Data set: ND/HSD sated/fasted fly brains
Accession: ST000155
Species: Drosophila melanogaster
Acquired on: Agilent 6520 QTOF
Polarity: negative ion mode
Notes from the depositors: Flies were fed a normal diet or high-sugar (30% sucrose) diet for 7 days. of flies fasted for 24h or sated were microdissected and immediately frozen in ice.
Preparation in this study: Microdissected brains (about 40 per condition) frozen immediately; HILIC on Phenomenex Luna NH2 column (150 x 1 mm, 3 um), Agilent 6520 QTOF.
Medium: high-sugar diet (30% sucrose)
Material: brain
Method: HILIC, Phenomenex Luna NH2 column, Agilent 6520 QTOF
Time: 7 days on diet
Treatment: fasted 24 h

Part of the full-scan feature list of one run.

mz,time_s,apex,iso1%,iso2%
210.917,1001,3.1e3,-,-
156.943,1014,2.2e3,-,-
174.956,1017,2.5e3,-,-
445.052,1022,2.7e3,14,-
274.104,1024,4.2e3,-,-
173.958,1030,3.1e3,-,-
154.947,1035,1.9e4,-,-
140.012,1036,3.2e3,-,-
155.947,1050,2.3e3,-,-
172.958,1053,2.5e4,-,-
233.925,1053,3.4e3,-,-
136.937,1056,4.9e3,-,-
258.038,1061,3.3e3,-,-
292.892,1064,8.0e3,-,-
234.922,1071,3.1e3,-,-
210.924,1076,2.3e3,-,-
232.925,1077,2.3e4,-,-
310.902,1077,5.1e3,-,-
370.869,1083,2.8e3,27,-
560.140,1090,4.2e3,23,15
286.912,1092,8.4e3,-,-
233.924,1092,3.8e3,-,-
364.889,1094,3.7e3,-,-
366.886,1095,2.3e3,-,-
234.923,1102,3.4e3,-,-
306.077,1104,2.2e4,14,6
288.910,1106,3.9e3,-,-
233.924,1107,3.9e3,-,-
167.998,1109,2.3e3,-,-
208.935,1112,4.5e3,-,-
210.930,1118,2.4e3,-,-
258.921,1119,3.1e3,-,-
336.899,1121,7.2e3,25,17
248.973,1121,4.8e3,-,-
534.809,1121,2.3e3,-,-
318.078,1122,1.0e4,-,-
396.865,1122,6.5e3,28,20
474.842,1122,5.2e3,40,26
329.031,1123,1.9e4,13,3
291.084,1123,1.6e4,14,-
275.090,1124,2.8e3,-,-
351.011,1124,2.4e3,-,-
245.079,1125,2.2e3,-,-
188.056,1126,1.1e4,11,-
261.074,1126,3.3e3,-,-
344.005,1128,6.8e3,14,-
115.004,1129,6.4e3,-,-
211.996,1130,3.6e3,-,-
174.040,1131,2.8e5,8,2
130.051,1131,4.6e4,7,-
114.020,1131,7.2e3,-,-
88.041,1131,6.0e3,-,-
196.023,1131,5.8e3,-,-
156.030,1131,5.1e3,11,-
196.021,1132,5.5e3,12,-
371.069,1132,4.6e3,20,-
137.043,1142,2.6e4,-,-
119.036,1142,7.5e3,-,-
241.017,1145,4.9e3,-,-
237.004,1145,4.0e3,-,-
318.996,1145,3.2e3,-,-
154.963,1146,1.2e4,-,-
264.054,1147,3.1e3,-,-
343.034,1148,6.3e3,-,-
136.951,1148,3.3e3,-,-
531.102,1148,2.8e3,-,-
498.982,1149,3.7e3,17,-
266.945,1152,2.5e3,-,-
174.048,1153,3.2e4,20,3
336.901,1153,7.2e3,27,-
130.058,1153,4.9e3,-,-
207.076,1153,2.4e3,20,-
172.965,1154,2.3e4,10,-
154.954,1154,1.5e4,-,-
286.917,1154,2.8e3,-,-
310.906,1154,2.6e3,-,-
606.077,1155,1.2e4,21,8
396.868,1155,4.7e3,-,-
474.845,1155,3.0e3,-,-
173.960,1155,2.9e3,-,-
425.083,1157,5.7e3,-,-
288.952,1160,4.6e3,-,-
366.930,1160,3.0e3,17,-
565.049,1161,7.7e3,22,7
292.895,1162,5.5e3,-,-
412.309,1162,4.0e3,20,-
232.927,1163,1.1e4,-,-
174.958,1165,3.5e3,-,-
286.913,1165,2.6e3,-,-
275.090,1167,3.2e3,-,-
502.010,1170,1.4e4,26,-
579.986,1170,5.5e3,31,-
439.052,1170,3.0e3,-,-
517.028,1170,3.0e3,-,-
361.075,1171,2.9e4,-,-
424.033,1171,1.4e4,17,7
368.038,1171,6.4e3,15,-
384.011,1171,3.8e3,13,-
406.022,1171,3.3e3,-,-
346.056,1172,1.4e5,13,2
693.121,1172,5.2e3,25,-
360.073,1172,3.4e3,-,-
354.060,1172,2.6e3,-,-
708.138,1172,2.4e3,-,-
291.084,1173,6.7e3,-,-
312.890,1173,2.7e3,-,-
338.065,1173,2.3e3,-,-
444.032,1174,9.6e3,16,-
466.014,1174,3.1e3,-,-
112.937,1175,2.3e3,-,-
165.020,1178,2.1e5,-,-
167.025,1178,2.8e3,-,-
187.001,1179,3.7e3,-,-
284.979,1179,2.9e3,10,-
121.030,1180,2.4e5,8,1
77.041,1180,1.7e4,6,-
166.023,1181,1.8e4,-,-
176.939,1185,4.6e3,-,-
216.929,1186,4.2e3,-,-
194.945,1186,3.5e3,-,-
174.948,1187,2.3e4,7,-
232.911,1189,2.5e3,-,-
78.960,1190,2.3e3,-,-
236.904,1192,3.9e3,-,-
198.919,1192,2.4e3,-,-
314.883,1196,5.0e3,11,-
254.915,1196,3.3e3,-,-
338.888,1196,2.9e3,-,-
296.872,1196,2.7e3,-,-
374.849,1196,2.6e3,18,34
234.914,1197,1.1e4,13,-
294.882,1197,4.4e3,-,-
434.818,1197,2.3e3,22,-
336.894,1197,2.3e3,-,-
312.891,1198,7.6e3,-,-
252.924,1198,5.2e3,12,-
390.867,1198,3.5e3,22,-
372.858,1198,3.4e3,22,-
330.900,1198,3.1e3,-,-
291.083,1199,9.9e3,14,-
386.034,1209,8.0e3,16,14
350.859,1219,3.2e3,31,-
611.144,1220,3.6e4,28,14
633.125,1220,4.1e3,28,17
305.069,1220,3.7e3,-,-
649.099,1221,2.5e3,28,28
272.882,1222,9.8e3,18,19
194.907,1223,8.9e3,-,-
643.117,1227,4.1e3,33,19
362.051,1235,1.9e4,14,-
370.020,1235,2.2e3,-,-
306.076,1238,2.2e3,-,-
580.971,1262,3.0e3,39,26
347.041,1263,3.3e4,13,-
502.994,1263,5.6e3,26,16
425.018,1264,3.5e3,22,-
233.925,1277,2.5e3,-,-
194.935,1278,2.5e3,-,-
210.918,1280,2.4e3,-,-
286.912,1284,2.9e3,-,-
370.869,1287,2.3e3,-,-
310.902,1289,3.5e3,26,-
456.968,1297,4.4e3,-,-
300.017,1299,2.9e3,-,-
134.037,1299,2.5e3,-,-
380.989,1299,2.4e3,-,-
191.020,1300,2.1e4,9,-
116.026,1300,1.3e4,-,-
377.994,1300,6.5e3,-,-
294.994,1300,2.8e3,15,-
196.036,1300,2.3e3,-,-
197.040,1301,8.1e4,-,-
301.014,1301,1.0e4,-,-
378.991,1302,2.4e4,14,-
372.971,1302,6.2e3,-,-
194.939,1310,2.7e3,-,-
352.858,1311,2.4e3,-,-
194.937,1319,2.8e3,-,-
323.934,1329,5.6e3,13,14
167.979,1330,4.2e3,-,-
245.956,1330,2.6e3,-,-
401.911,1331,3.1e3,-,-
116.963,1354,2.8e3,-,-
426.022,1362,8.7e3,15,4
441.041,1363,7.2e3,-,-
197.038,1367,2.3e3,-,-
293.891,1375,2.6e3,-,-
210.919,1393,3.4e3,-,-
312.899,1398,3.3e3,-,-
210.920,1402,3.8e3,-,-
194.939,1406,3.4e3,-,-
233.924,1407,3.7e3,-,-
210.917,1409,3.4e3,-,-
132.937,1412,2.5e3,-,-
234.920,1416,4.6e3,14,-
294.888,1419,3.2e3,-,-
270.881,1426,2.7e3,-,-
517.851,1445,2.2e3,-,-
579.816,1454,2.3e3,-,-
233.924,1464,3.5e3,-,-
